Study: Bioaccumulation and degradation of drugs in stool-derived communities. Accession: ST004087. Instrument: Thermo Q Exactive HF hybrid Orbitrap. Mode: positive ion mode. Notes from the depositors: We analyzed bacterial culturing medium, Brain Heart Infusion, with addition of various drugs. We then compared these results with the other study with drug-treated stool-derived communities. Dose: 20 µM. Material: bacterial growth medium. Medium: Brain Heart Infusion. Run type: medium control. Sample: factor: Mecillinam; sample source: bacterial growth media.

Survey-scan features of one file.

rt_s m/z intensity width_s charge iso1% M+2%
117 572.3659 4.0e5 3 - - -
117 339.1665 3.5e5 5 - - -
117 330.1812 3.5e5 3 - - -
117 631.2512 3.4e5 2 - - -
117 463.1010 3.4e5 3 - - -
117 257.1496 3.4e5 9 - - -
118 392.2546 1.3e6 3 1 26 -
118 475.2926 1.1e6 5 1 30 -
118 151.0866 9.5e5 3 - - -
118 230.1863 6.2e5 3 - - -
118 245.1284 5.0e5 4 - - -
118 150.0662 4.9e5 2 - - -
118 225.0846 3.9e5 3 - - -
118 400.2556 3.8e5 2 - - -
118 342.1808 3.4e5 5 - - -
118 172.1081 2.0e6 3 - - -
118 60.0643 2.0e6 9 - - -
118 175.0867 1.9e6 2 - - -
118 239.1754 1.7e6 2 1 15 -
118 283.1288 7.5e5 2 - - -
118 318.2178 7.3e5 2 - - -
118 60.0580 7.1e5 8 - - -
118 259.1035 6.2e5 2 - - -
118 184.0969 6.2e5 2 - - -
118 570.2048 5.2e5 2 - - -
118 246.1336 4.9e5 6 - - -
118 512.2870 4.6e5 5 - - -
118 313.1547 1.3e6 3 1 20 -
118 211.1191 1.2e6 3 - - -
118 117.1025 9.0e5 3 - - -
118 215.0485 9.0e5 6 - - -
118 221.0921 8.7e5 5 - - -
118 75.0688 4.6e5 2 - - -
118 287.1757 3.9e5 2 - - -
119 402.3077 1.9e6 3 1 24 -
119 298.1147 1.1e6 3 - - -
119 147.0553 7.7e5 3 - - -
119 138.1026 7.4e5 3 - - -
119 390.1760 5.9e5 3 - - -
119 213.1598 5.0e5 6 - - -
119 208.1557 4.5e5 2 - - -
119 280.9957 4.4e5 5 - - -
119 169.0972 3.5e6 2 1 9 -
119 200.0918 2.2e6 3 1 10 -
119 109.0763 1.5e6 3 - - -
119 554.3300 9.9e5 5 - - -
119 177.1386 5.4e5 2 - - -
120 285.1346 4.1e6 2 1 19 -
120 131.0948 2.6e6 2 - - -
120 303.1339 1.3e6 2 - - -
120 299.1965 1.2e6 3 1 19 -
120 473.3450 6.8e5 2 1 38 -
120 235.1078 4.3e5 2 - - -
120 259.1443 3.3e5 5 - - -
120 746.4199 4.6e6 2 1 51 14
120 252.1473 3.0e6 2 - - -
120 62.7869 2.8e6 2 - - -
120 62.7879 2.2e6 2 - - -
120 441.3073 2.0e6 5 1 29 -
120 594.3976 1.9e6 2 1 29 -
120 169.0608 1.7e6 3 - - -
120 186.0873 1.6e6 2 - - -
120 100.0508 1.2e6 2 - - -
120 625.3664 1.1e6 2 - - -
120 110.0715 1.0e6 2 - - -
120 626.3683 9.9e5 2 - - -
120 99.0556 9.5e5 2 - - -
120 351.0752 7.8e5 3 - - -
120 164.1363 6.9e5 95 - - -
120 273.1324 6.5e5 2 - - -
120 839.5226 6.4e5 2 1 41 -
120 160.1332 5.5e5 6 - - -
120 128.0707 5.3e5 17 - - -
120 291.1161 5.3e5 2 - - -
120 219.1241 5.3e5 3 - - -
120 223.1553 4.6e5 2 - - -
120 189.1022 3.9e5 2 - - -
120 231.1450 3.9e5 2 - - -
120 63.0378 3.8e5 2 - - -
120 172.0716 3.6e5 2 - - -
120 264.1707 2.7e6 3 1 15 -
120 370.2086 2.1e6 2 1 19 -
120 518.2588 1.6e6 3 1 25 -
120 196.0969 1.4e6 2 - - -
120 552.3756 1.3e6 6 1 34 -
120 333.1809 1.1e6 2 - - -
120 273.1598 9.1e5 2 - - -
120 252.1695 7.7e5 3 - - -
120 588.4329 7.3e5 2 - - -
120 534.2328 6.0e5 2 - - -
120 116.1072 5.7e5 4 - - -
120 184.1445 5.5e5 2 - - -
120 81.0452 5.1e5 2 - - -
120 541.3345 4.9e5 3 - - -
120 124.0672 4.9e5 2 - - -
120 358.1873 4.8e5 2 - - -
120 871.4921 4.6e5 3 1 51 -
120 198.1603 4.6e5 3 - - -
120 390.2235 4.5e5 3 - - -
120 760.4239 4.5e5 3 - - -
120 215.1027 3.9e5 5 - - -
120 550.1960 3.8e5 2 - - -
120 282.1337 3.8e5 2 - - -
120 212.0741 3.7e5 5 - - -
120 124.0699 3.7e5 3 - - -
121 740.4554 4.3e6 2 1 33 9
121 200.1030 3.3e6 3 1 9 -
121 362.1935 2.1e6 3 - - -
121 247.1190 1.9e6 3 - - -
121 627.3173 1.5e6 2 - - -
121 210.1124 1.5e6 3 - - -
121 671.4129 8.6e5 3 1 56 -
121 221.1284 8.5e5 3 - - -
121 300.1553 7.5e5 3 - - -
121 241.1545 7.4e5 3 - - -
121 572.3448 7.2e5 2 - - -
121 429.3071 6.5e5 4 - - -
121 199.1189 4.6e5 2 - - -
121 301.1661 4.4e5 2 - - -
121 470.2613 4.3e5 6 - - -
121 495.3292 4.1e5 3 - - -
121 271.1441 3.4e5 4 - - -
121 239.1390 1.5e6 3 1 12 -
121 374.1711 1.2e6 4 - - -
121 310.1874 8.8e5 3 - - -
121 217.1295 6.3e5 2 - - -
121 149.0234 3.9e5 26 - - -
121 196.1083 3.4e5 2 - - -
121 283.1651 3.4e5 5 - - -
122 223.0938 4.7e6 2 - - -
122 60.0449 2.8e6 3 - - -
122 419.2150 2.6e6 2 - - -
122 163.1231 1.2e6 3 - - -
122 328.1657 1.1e6 2 1 27 -
122 267.1689 7.1e5 4 - - -
122 345.1107 6.5e5 3 - - -
122 113.0478 5.6e5 2 - - -
122 366.2248 5.3e5 2 - - -
122 453.2821 4.8e5 2 - - -
122 199.1807 3.8e5 7 - - -
122 489.3648 3.7e6 2 1 28 -
122 216.0980 2.6e6 3 1 7 -
122 303.2391 2.4e6 3 1 17 -
122 61.2958 1.7e6 3 - - -
122 61.2968 1.2e6 3 - - -
122 584.3210 1.0e6 2 - - -
122 246.1833 8.7e5 3 - - -
122 127.0867 8.7e5 3 - - -
122 561.3130 8.5e5 3 1 32 -
122 287.1423 8.4e5 6 - - -
122 717.4556 4.0e5 2 - - -
122 152.0707 4.0e5 3 - - -
122 130.0500 4.0e5 16 - - -
122 531.3291 7.6e5 2 - - -
122 166.1339 6.8e5 5 - - -
122 692.3982 6.4e5 3 1 37 -
122 644.4128 6.0e5 3 - - -
122 240.1020 4.9e5 2 - - -
122 199.0714 4.7e5 5 - - -
122 98.0603 4.1e5 3 - - -
122 165.1135 3.9e5 3 - - -
122 259.1289 3.8e5 4 - - -
122 434.2766 3.7e5 8 - - -
123 452.2507 2.0e6 5 1 22 -
123 228.1707 1.7e6 2 - - -
123 540.3757 9.6e5 3 1 32 -
123 327.2390 8.7e5 2 - - -
123 332.2081 8.2e5 2 - - -
123 348.1557 8.0e5 3 - - -
123 244.0969 5.4e5 2 - - -
123 233.0590 5.2e5 4 - - -
123 251.1139 5.2e5 2 - - -
123 417.2495 4.8e5 3 - - -
123 228.1231 4.5e5 2 - - -
123 137.0710 4.5e5 3 - - -
123 241.1006 3.4e5 5 - - -
123 410.2106 3.3e5 3 - - -
123 378.2390 3.0e6 3 1 26 -
123 445.2446 1.2e6 4 2 53 -
123 401.2760 1.1e6 3 1 23 -
123 496.3239 9.9e5 3 1 23 -
123 303.1339 8.3e5 2 - - -
123 126.0773 6.6e5 2 - - -
123 158.0812 6.1e5 10 - - -
123 523.3608 5.8e5 2 - - -
123 98.8298 3.6e5 4 - - -
124 232.1182 1.2e6 4 1 13 23
124 249.0905 1.2e6 2 - - -
124 228.0979 6.0e5 2 - - -
124 392.1817 5.4e5 2 - - -
124 225.1599 4.4e5 3 - - -
124 180.1019 3.6e5 4 - - -
124 186.1126 3.5e5 4 - - -
124 194.0925 4.3e6 3 1 10 -
124 211.1441 2.6e6 3 - - -
124 268.1292 2.2e6 3 1 13 12
124 498.3288 1.8e6 3 1 30 -
124 131.1180 1.8e6 5 - - -
124 174.1237 1.4e6 3 - - -
124 213.1234 1.1e6 4 - - -
